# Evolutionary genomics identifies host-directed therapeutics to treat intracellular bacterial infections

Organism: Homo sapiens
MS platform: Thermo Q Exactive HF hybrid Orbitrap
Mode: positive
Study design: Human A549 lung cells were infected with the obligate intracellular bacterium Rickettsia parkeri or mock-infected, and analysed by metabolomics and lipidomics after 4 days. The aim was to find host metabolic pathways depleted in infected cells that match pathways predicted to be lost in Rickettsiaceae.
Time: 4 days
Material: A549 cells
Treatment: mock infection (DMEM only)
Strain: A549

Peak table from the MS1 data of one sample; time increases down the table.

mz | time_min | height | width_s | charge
624.6415 | 7.39 | 1.3e6 | 28 | 1
631.5280 | 7.39 | 7.5e5 | 12 | 1
680.7031 | 7.39 | 7.7e6 | 5 | 1
694.7188 | 7.39 | 7.1e6 | 5 | 1
668.5966 | 7.39 | 3.8e6 | 5 | -
685.5171 | 7.39 | 2.1e6 | 6 | 1
666.6875 | 7.39 | 2.0e6 | 24 | 1
747.7338 | 7.39 | 1.5e6 | 5 | 1
651.6513 | 7.39 | 1.4e6 | 6 | -
615.5806 | 7.39 | 1.2e6 | 6 | 1
647.5626 | 7.39 | 1.0e6 | 6 | 1
643.5278 | 7.40 | 3.3e6 | 5 | 1
692.6174 | 7.40 | 1.3e6 | 7 | 1
363.2893 | 7.40 | 7.2e5 | 7 | -
748.6816 | 7.41 | 1.4e6 | 6 | 1
695.5589 | 7.42 | 2.3e6 | 5 | 1
844.6539 | 7.42 | 1.3e6 | 4 | 1
944.7105 | 7.43 | 1.2e6 | 6 | 1
652.5884 | 7.44 | 1.1e6 | 9 | 1
693.5225 | 7.44 | 9.4e5 | 5 | 1
650.6067 | 7.44 | 7.3e5 | 6 | 1
857.7155 | 7.44 | 8.1e5 | 7 | -
677.5482 | 7.45 | 3.8e6 | 4 | 1
655.5665 | 7.45 | 3.0e6 | 5 | 1
666.6378 | 7.45 | 1.3e6 | 6 | 1
735.7336 | 7.45 | 7.8e5 | 5 | 1
686.6061 | 7.46 | 1.8e6 | 4 | 1
653.5482 | 7.46 | 1.5e6 | 4 | 1
772.6586 | 7.46 | 1.0e6 | 7 | -
721.7181 | 7.46 | 9.8e5 | 5 | 1
825.6902 | 7.46 | 7.5e5 | 6 | -
634.6137 | 7.47 | 6.1e6 | 4 | 1
820.6641 | 7.47 | 2.2e6 | 3 | 1
616.6040 | 7.47 | 2.0e6 | 4 | 1
656.5962 | 7.47 | 1.6e6 | 4 | 1
848.6884 | 7.47 | 1.6e6 | 7 | 1
780.5897 | 7.47 | 1.5e6 | 5 | 1
660.5910 | 7.47 | 1.3e6 | 3 | 1
608.5984 | 7.47 | 1.2e6 | 4 | 1
692.6664 | 7.47 | 9.5e5 | 4 | 1
863.6974 | 7.47 | 8.9e6 | 3 | 1
894.6943 | 7.47 | 6.3e6 | 5 | 1
798.6819 | 7.47 | 5.9e6 | 6 | 1
803.7018 | 7.47 | 4.5e6 | 4 | 1
648.5928 | 7.47 | 3.3e6 | 5 | 1
814.6308 | 7.47 | 1.2e6 | 12 | -
946.7228 | 7.47 | 9.6e5 | 7 | 1
827.7026 | 7.48 | 4.0e6 | 5 | -
631.5663 | 7.48 | 1.5e6 | 5 | 1
886.7385 | 7.48 | 7.8e5 | 3 | 1
790.6656 | 7.49 | 8.2e5 | 4 | -
638.6084 | 7.50 | 4.9e6 | 5 | 1
620.5971 | 7.50 | 2.3e6 | 6 | 1
1573.2982 | 7.50 | 2.2e6 | 4 | 1
902.7293 | 7.50 | 1.9e6 | 7 | -
831.7107 | 7.50 | 1.4e6 | 4 | -
869.6817 | 7.50 | 1.2e6 | 3 | -
867.6641 | 7.50 | 1.1e6 | 10 | -
899.7652 | 7.50 | 9.4e5 | 2 | -
922.7168 | 7.50 | 8.1e5 | 5 | -
1024.8048 | 7.50 | 7.3e5 | 7 | 1
1245.5292 | 7.50 | 1.3e6 | 6 | -
808.6214 | 7.51 | 1.9e6 | 6 | 1
784.6218 | 7.52 | 8.5e6 | 10 | 1
900.6658 | 7.52 | 2.5e6 | 6 | 1
815.3304 | 7.52 | 1.0e6 | 6 | -
875.7620 | 7.52 | 9.1e5 | 5 | -
1000.7654 | 7.52 | 8.2e5 | 5 | -
852.6459 | 7.52 | 7.4e5 | 3 | -
815.6094 | 7.53 | 7.2e6 | 6 | -
819.7123 | 7.53 | 5.7e6 | 6 | -
975.7558 | 7.53 | 2.1e6 | 6 | -
838.6342 | 7.53 | 8.9e5 | 5 | -
1234.0384 | 7.53 | 8.4e5 | 3 | 2
647.5608 | 7.54 | 3.1e6 | 6 | -
817.1227 | 7.54 | 1.5e6 | 4 | -
692.6120 | 7.54 | 1.5e6 | 7 | -
1235.0366 | 7.54 | 1.2e6 | 5 | -
834.2402 | 7.54 | 7.9e5 | 4 | -
1484.2341 | 7.55 | 5.4e6 | 4 | 1
873.7525 | 7.55 | 4.8e6 | 5 | 1
974.7491 | 7.55 | 3.9e6 | 6 | -
301.7878 | 7.55 | 2.9e6 | 4 | -
816.1483 | 7.55 | 1.9e6 | 3 | -
820.7148 | 7.55 | 1.1e6 | 5 | -
1245.0251 | 7.55 | 8.3e5 | 6 | 1
818.6626 | 7.55 | 8.0e6 | 5 | 1
690.6028 | 7.55 | 7.4e6 | 7 | -
873.7041 | 7.55 | 5.7e6 | 6 | 1
816.6126 | 7.55 | 4.2e6 | 6 | -
815.2771 | 7.55 | 3.8e6 | 5 | 2
853.6527 | 7.55 | 2.6e6 | 6 | 1
816.0977 | 7.55 | 2.2e6 | 5 | -
814.3590 | 7.55 | 1.7e6 | 4 | -
903.7374 | 7.55 | 1.2e6 | 8 | -
809.2332 | 7.55 | 1.1e6 | 5 | -
822.2896 | 7.55 | 9.2e5 | 4 | -
832.2401 | 7.55 | 8.7e5 | 5 | -
833.2375 | 7.55 | 8.4e5 | 5 | -
289.2524 | 7.55 | 8.3e5 | 5 | -
928.7474 | 7.56 | 3.4e6 | 6 | 1
815.2612 | 7.56 | 2.3e6 | 7 | 1
301.7974 | 7.56 | 2.3e6 | 6 | -
814.6713 | 7.56 | 2.1e6 | 4 | -
817.0224 | 7.56 | 2.0e6 | 7 | 1
660.6302 | 7.56 | 1.0e6 | 6 | -
1393.2119 | 7.57 | 1.0e6 | 2 | -
1316.0978 | 7.57 | 1.0e6 | 3 | 1
341.3047 | 7.58 | 8.4e6 | 5 | 1
854.7010 | 7.58 | 6.8e6 | 20 | 1
685.5177 | 7.58 | 3.4e6 | 3 | 1
866.6600 | 7.58 | 2.2e6 | 10 | -
954.7645 | 7.58 | 8.7e5 | 3 | -
920.7106 | 7.58 | 9.8e6 | 6 | 1
892.6758 | 7.58 | 6.4e6 | 4 | 1
760.6209 | 7.58 | 5.4e6 | 7 | 1
691.6077 | 7.58 | 3.8e6 | 8 | -
363.2894 | 7.58 | 2.5e6 | 5 | -
918.6911 | 7.58 | 1.7e6 | 4 | 1
748.6831 | 7.58 | 1.3e6 | 6 | 1
648.5652 | 7.58 | 1.3e6 | 6 | -
815.3640 | 7.58 | 1.0e6 | 7 | -
786.6364 | 7.59 | 2.6e6 | 10 | -
1224.0690 | 7.59 | 1.9e6 | 3 | 1
880.7142 | 7.59 | 1.6e6 | 5 | -
904.7150 | 7.59 | 1.1e6 | 3 | -
646.6131 | 7.60 | 6.5e6 | 5 | 1
634.6137 | 7.60 | 3.2e6 | 4 | 1
836.6923 | 7.60 | 1.5e6 | 6 | -
766.6561 | 7.60 | 1.4e6 | 6 | -
1250.0843 | 7.60 | 1.2e6 | 3 | 1
716.6187 | 7.60 | 2.3e6 | 4 | 1
788.6141 | 7.60 | 1.6e6 | 13 | 1
1127.0878 | 7.60 | 1.3e6 | 3 | 1
1132.0446 | 7.61 | 3.9e6 | 4 | 1
686.6061 | 7.61 | 1.7e6 | 4 | 1
790.6677 | 7.61 | 1.7e6 | 5 | 1
946.7244 | 7.61 | 1.3e6 | 6 | 1
695.5581 | 7.61 | 9.0e5 | 4 | 1
572.5613 | 7.62 | 2.1e6 | 4 | 1
742.6353 | 7.62 | 1.2e6 | 5 | 1
787.6392 | 7.62 | 1.2e6 | 10 | -
853.6900 | 7.62 | 7.5e5 | 4 | -
767.6594 | 7.62 | 7.3e5 | 5 | -
313.2735 | 7.63 | 9.0e6 | 4 | 1
1158.0599 | 7.63 | 6.0e6 | 4 | 1
537.5237 | 7.63 | 6.0e6 | 4 | 1
666.6380 | 7.63 | 4.5e6 | 6 | 1
1153.1049 | 7.63 | 2.5e6 | 4 | 1
300.1445 | 7.63 | 1.1e6 | 17 | -
652.5874 | 7.63 | 1.0e6 | 5 | 1
649.6322 | 7.63 | 3.7e6 | 5 | 1
852.6437 | 7.63 | 1.8e6 | 7 | -
915.7979 | 7.63 | 1.4e6 | 4 | -
1179.1202 | 7.64 | 2.1e6 | 4 | 1
264.2686 | 7.64 | 1.1e6 | 5 | -
301.7907 | 7.64 | 1.1e6 | 3 | -
619.5664 | 7.64 | 7.8e5 | 4 | 1
684.6497 | 7.65 | 1.1e6 | 4 | 1
636.5930 | 7.65 | 1.1e6 | 5 | 1
1150.8140 | 7.65 | 7.3e5 | 4 | 1
648.6286 | 7.66 | 7.2e6 | 6 | -
1184.0757 | 7.66 | 4.7e6 | 5 | 1
826.6320 | 7.66 | 1.8e6 | 5 | 1
929.8122 | 7.66 | 1.4e6 | 6 | 1
1431.2174 | 7.66 | 1.0e6 | 5 | 1
877.6532 | 7.66 | 7.6e5 | 4 | -
916.8004 | 7.66 | 7.4e5 | 4 | -
922.7222 | 7.66 | 2.0e6 | 14 | -
657.5816 | 7.66 | 1.8e6 | 5 | 1
810.6385 | 7.66 | 1.8e6 | 9 | 1
1200.0709 | 7.66 | 1.6e6 | 4 | 1
845.7163 | 7.66 | 1.4e6 | 2 | -
846.7179 | 7.66 | 1.3e6 | 3 | 1
780.6269 | 7.66 | 1.2e6 | 5 | 1
236.1677 | 7.66 | 8.3e5 | 15 | -
538.5395 | 7.66 | 7.7e5 | 32 | -
674.6083 | 7.67 | 4.8e6 | 4 | 1
614.5722 | 7.67 | 4.6e6 | 4 | 1
607.5663 | 7.67 | 4.3e6 | 5 | 1
624.5930 | 7.67 | 3.4e6 | 5 | 1
619.5283 | 7.67 | 3.3e6 | 5 | 1
339.2892 | 7.67 | 2.8e6 | 8 | 1
629.5483 | 7.67 | 2.4e6 | 7 | 1
549.5072 | 7.67 | 1.4e6 | 8 | -
648.5936 | 7.67 | 1.3e6 | 7 | -
1210.0909 | 7.67 | 1.2e6 | 4 | 1
589.5553 | 7.67 | 1.2e6 | 6 | 1
679.5636 | 7.68 | 1.3e6 | 5 | 1
660.6292 | 7.68 | 9.0e5 | 7 | -
1226.0863 | 7.69 | 2.8e6 | 5 | 1
367.3205 | 7.69 | 9.1e5 | 9 | 1
1252.0993 | 7.71 | 1.4e6 | 4 | 1
678.6033 | 7.71 | 6.8e6 | 6 | 1
683.5587 | 7.71 | 3.3e6 | 4 | 1
1294.1075 | 7.71 | 1.2e6 | 3 | 1
1268.0957 | 7.72 | 2.1e6 | 4 | 1
661.5169 | 7.72 | 1.7e6 | 6 | 1
724.6810 | 7.72 | 1.2e6 | 6 | 1
671.5596 | 7.73 | 6.8e6 | 10 | 1
631.5668 | 7.73 | 1.2e6 | 10 | 1
647.4591 | 7.74 | 2.8e6 | 5 | 1
860.6955 | 7.74 | 2.6e6 | 6 | 1
844.7328 | 7.74 | 1.1e6 | 7 | 1
686.6081 | 7.74 | 1.0e6 | 5 | 1
1293.1618 | 7.74 | 1.9e6 | 3 | 1
646.6133 | 7.74 | 1.9e6 | 6 | 1
850.6282 | 7.74 | 7.8e5 | 6 | 1
1320.1731 | 7.74 | 7.4e5 | 7 | 1
692.6667 | 7.75 | 1.2e6 | 6 | -
687.5336 | 7.75 | 8.7e5 | 12 | 1
838.7136 | 7.76 | 6.8e6 | 5 | 1
664.6238 | 7.76 | 5.0e6 | 5 | 1
706.6822 | 7.76 | 4.7e6 | 6 | -
721.7177 | 7.76 | 1.9e6 | 5 | 1
735.7338 | 7.77 | 1.0e7 | 6 | 1
672.6172 | 7.77 | 2.9e6 | 6 | -
1318.2333 | 7.77 | 2.5e6 | 5 | -
580.6029 | 7.77 | 2.1e6 | 5 | 1
693.6874 | 7.77 | 1.0e6 | 6 | -
1320.2438 | 7.77 | 8.4e5 | 4 | -
1297.2547 | 7.77 | 7.4e5 | 4 | -
612.6087 | 7.77 | 8.3e5 | 5 | -
749.7497 | 7.78 | 9.2e6 | 5 | 1
707.6833 | 7.78 | 2.2e6 | 6 | -
671.6141 | 7.79 | 1.0e7 | 6 | -
878.6627 | 7.79 | 2.4e6 | 5 | 1
1319.2487 | 7.79 | 2.1e6 | 5 | -
686.5825 | 7.79 | 1.1e6 | 6 | 1
1296.2508 | 7.79 | 8.2e5 | 4 | -
802.6325 | 7.80 | 8.1e6 | 7 | 1
794.6868 | 7.80 | 4.7e6 | 6 | -
836.6873 | 7.80 | 2.7e6 | 7 | -
264.2684 | 7.80 | 2.0e6 | 6 | 1
1482.3018 | 7.80 | 1.5e6 | 5 | 1
1292.2180 | 7.80 | 1.2e6 | 4 | 1
796.6936 | 7.80 | 7.8e5 | 6 | 1
913.8179 | 7.80 | 7.7e5 | 6 | 1
604.6031 | 7.82 | 9.8e6 | 5 | 1
634.6134 | 7.82 | 2.9e6 | 6 | 1
709.7183 | 7.82 | 2.6e6 | 6 | 1
795.6902 | 7.82 | 2.5e6 | 6 | -
816.7049 | 7.82 | 1.6e6 | 10 | -
692.6191 | 7.82 | 2.9e6 | 9 | -
636.6288 | 7.82 | 1.6e6 | 6 | 1
1076.7902 | 7.82 | 8.4e5 | 7 | 1
852.6481 | 7.83 | 9.0e6 | 5 | 1
644.5957 | 7.83 | 6.7e6 | 5 | 1
652.6238 | 7.83 | 5.6e6 | 5 | 1
733.7547 | 7.83 | 3.6e6 | 5 | 1
723.7338 | 7.83 | 2.4e6 | 6 | 1
858.6932 | 7.83 | 2.3e6 | 11 | 1
680.6665 | 7.83 | 1.5e6 | 6 | 1
606.6188 | 7.84 | 7.4e6 | 5 | 1
828.6855 | 7.84 | 7.4e6 | 8 | -
719.7391 | 7.84 | 4.6e6 | 5 | 1
880.7160 | 7.84 | 2.4e6 | 8 | 1
854.7005 | 7.85 | 8.7e6 | 6 | 1
674.6070 | 7.85 | 2.1e6 | 6 | 1
628.6012 | 7.85 | 8.2e5 | 5 | 1
674.6450 | 7.85 | 5.9e6 | 6 | 1
696.6269 | 7.85 | 2.2e6 | 6 | 1
693.7229 | 7.85 | 1.7e6 | 5 | 1
656.6344 | 7.85 | 1.5e6 | 6 | 1
707.7377 | 7.85 | 1.4e6 | 5 | 1
690.6875 | 7.85 | 1.2e6 | 6 | 1
775.7655 | 7.85 | 9.5e5 | 5 | 1
851.7003 | 7.87 | 2.9e6 | 4 | 1
923.7295 | 7.87 | 1.2e6 | 19 | 1
884.7103 | 7.88 | 3.7e6 | 7 | 1
761.7498 | 7.88 | 9.4e5 | 5 | 1
824.6154 | 7.91 | 1.2e6 | 6 | -
824.6924 | 7.91 | 9.3e5 | 9 | 1
856.7155 | 7.94 | 8.1e6 | 7 | 1
804.6841 | 7.94 | 6.9e6 | 5 | 1
842.7086 | 7.94 | 3.8e6 | 6 | 1
859.7308 | 7.94 | 1.0e6 | 6 | 1
864.6903 | 7.95 | 2.9e6 | 5 | 1
832.7067 | 7.96 | 2.3e6 | 9 | 1
633.5825 | 7.97 | 1.4e6 | 5 | 1
655.5642 | 7.97 | 2.7e6 | 5 | 1
650.6089 | 7.97 | 2.4e6 | 5 | 1
882.7313 | 7.97 | 1.6e6 | 7 | 1
852.6823 | 7.97 | 1.3e6 | 7 | 1
697.5750 | 8.01 | 3.9e6 | 5 | 1
651.6482 | 8.01 | 9.8e5 | 6 | -
814.7143 | 8.01 | 8.5e5 | 5 | -
836.6949 | 8.02 | 8.3e5 | 5 | 1
692.6195 | 8.03 | 4.8e6 | 5 | 1
718.6349 | 8.03 | 8.5e5 | 11 | -
922.7265 | 8.05 | 1.8e6 | 6 | 1
624.6394 | 8.05 | 1.2e6 | 27 | 1
670.6115 | 8.06 | 3.9e6 | 5 | 1
800.6896 | 8.06 | 1.0e6 | 6 | 1
630.6189 | 8.07 | 2.3e6 | 6 | 1
749.7500 | 8.07 | 2.0e6 | 6 | 1
735.7345 | 8.07 | 1.6e6 | 6 | 1
706.6826 | 8.07 | 1.2e6 | 6 | 1
906.2602 | 8.07 | 1.1e6 | 5 | 1
786.6378 | 8.08 | 3.5e6 | 7 | 1
812.6538 | 8.08 | 1.6e6 | 8 | 1
684.6272 | 8.08 | 1.9e6 | 5 | 1
808.6202 | 8.08 | 8.6e5 | 6 | 1
763.7656 | 8.09 | 8.1e5 | 5 | 1
662.6452 | 8.11 | 3.9e6 | 5 | 1
644.6347 | 8.11 | 1.3e6 | 5 | 1
744.6507 | 8.11 | 8.9e5 | 6 | 1
816.6477 | 8.12 | 8.7e5 | 12 | 1
692.6560 | 8.12 | 9.8e5 | 6 | 1
826.7134 | 8.13 | 2.9e6 | 5 | 1
894.6919 | 8.13 | 2.1e6 | 12 | 1
1354.2546 | 8.13 | 1.6e6 | 4 | 1
1028.7895 | 8.13 | 8.1e5 | 8 | 1
739.7266 | 8.13 | 7.6e5 | 5 | 1
658.6113 | 8.14 | 5.3e6 | 5 | 1
618.6187 | 8.14 | 5.3e6 | 5 | 1
767.7602 | 8.14 | 2.9e6 | 5 | 1
737.7495 | 8.14 | 2.4e6 | 5 | 1
694.6829 | 8.14 | 1.9e6 | 5 | 1
1324.2438 | 8.14 | 1.3e6 | 4 | 1
646.6496 | 8.14 | 1.0e6 | 5 | 1
846.6951 | 8.14 | 9.1e6 | 5 | 1
723.7338 | 8.14 | 2.3e6 | 5 | 1
753.7446 | 8.14 | 2.0e6 | 5 | 1
724.6930 | 8.14 | 1.3e6 | 5 | 1
766.5813 | 8.14 | 9.8e5 | 119 | -
902.6848 | 8.14 | 7.9e5 | 5 | 1
924.7415 | 8.16 | 3.2e6 | 11 | 1
707.7388 | 8.16 | 1.1e6 | 5 | 1
721.7538 | 8.16 | 9.0e5 | 5 | 1
620.6342 | 8.17 | 3.1e6 | 6 | 1
868.6753 | 8.17 | 7.4e5 | 6 | 1
788.6510 | 8.17 | 9.7e5 | 10 | 1
920.7080 | 8.18 | 4.0e6 | 6 | 1
865.7139 | 8.18 | 2.9e6 | 6 | 1
956.7790 | 8.18 | 9.3e5 | 5 | 1
923.7288 | 8.25 | 7.8e5 | 6 | -
856.7238 | 8.25 | 3.8e6 | 5 | 1
878.7056 | 8.25 | 3.0e6 | 5 | 1
605.5483 | 8.26 | 5.9e6 | 5 | 1
1188.1073 | 8.26 | 2.9e6 | 5 | 1
583.5662 | 8.26 | 1.4e6 | 4 | 1
854.6632 | 8.28 | 1.0e6 | 6 | 1
631.5640 | 8.29 | 2.1e6 | 7 | 1
1214.1230 | 8.29 | 1.3e6 | 5 | 1
673.5749 | 8.29 | 1.7e6 | 7 | 1
668.6191 | 8.29 | 1.0e6 | 8 | 1
647.5600 | 8.29 | 7.6e5 | 5 | 1
878.6597 | 8.34 | 7.5e5 | 6 | 1
856.6788 | 8.34 | 2.9e6 | 7 | 1
699.5906 | 8.35 | 3.3e6 | 7 | 1
694.6348 | 8.36 | 4.3e6 | 6 | 1
657.5800 | 8.37 | 8.9e5 | 6 | 1
734.7135 | 8.37 | 8.5e5 | 5 | 1
763.7648 | 8.38 | 2.0e6 | 5 | 1
698.6424 | 8.39 | 6.3e6 | 5 | 1
777.7809 | 8.39 | 2.2e6 | 6 | 1
852.6455 | 8.39 | 1.8e6 | 6 | -
725.6056 | 8.39 | 1.3e6 | 6 | 1
630.6169 | 8.39 | 8.1e5 | 5 | -
862.7107 | 8.40 | 2.6e6 | 6 | 1
720.6504 | 8.40 | 2.3e6 | 8 | 1
662.6445 | 8.40 | 9.2e5 | 9 | 1
830.6635 | 8.41 | 8.8e6 | 6 | 1
608.6343 | 8.41 | 7.2e6 | 5 | 1
856.7163 | 8.41 | 4.6e6 | 5 | 1
658.6497 | 8.41 | 4.2e6 | 5 | 1
883.7350 | 8.41 | 2.2e6 | 7 | -
1348.2801 | 8.41 | 1.3e6 | 4 | 1
853.6490 | 8.41 | 9.3e5 | 6 | -
840.7287 | 8.42 | 3.9e6 | 5 | 1
695.7390 | 8.42 | 1.6e6 | 5 | 1
709.7529 | 8.42 | 1.4e6 | 5 | 1
880.6777 | 8.43 | 1.4e6 | 5 | 1
882.7314 | 8.43 | 4.5e6 | 6 | -
264.2684 | 8.43 | 1.5e6 | 5 | 1
912.7407 | 8.43 | 1.1e6 | 6 | 1
614.6236 | 8.43 | 9.2e5 | 6 | 1
860.7068 | 8.43 | 9.1e5 | 5 | 1
689.6037 | 8.43 | 7.2e5 | 6 | -
708.6978 | 8.44 | 4.1e6 | 6 | 1
660.6651 | 8.44 | 4.0e6 | 5 | 1
723.7327 | 8.44 | 2.2e6 | 6 | 1
680.6548 | 8.44 | 1.7e6 | 5 | 1
695.7028 | 8.44 | 1.2e6 | 6 | 1
747.7700 | 8.44 | 1.1e6 | 6 | 1
1322.2642 | 8.45 | 5.0e6 | 5 | 1
1300.2827 | 8.45 | 1.4e6 | 5 | 1
459.3543 | 8.45 | 8.8e5 | 90 | -
636.6567 | 8.46 | 2.4e6 | 10 | 1
688.6002 | 8.46 | 1.5e6 | 6 | -
761.7857 | 8.46 | 1.2e6 | 5 | 1
694.6821 | 8.46 | 1.1e6 | 6 | -
301.7896 | 8.47 | 8.6e5 | 2 | -
721.7545 | 8.48 | 6.1e6 | 11 | 1
735.7702 | 8.48 | 5.5e6 | 11 | 1
858.7307 | 8.48 | 3.7e6 | 8 | 1
656.6316 | 8.49 | 2.8e6 | 11 | 1
884.7463 | 8.49 | 2.4e6 | 7 | 1
886.7220 | 8.49 | 1.6e6 | 7 | 1
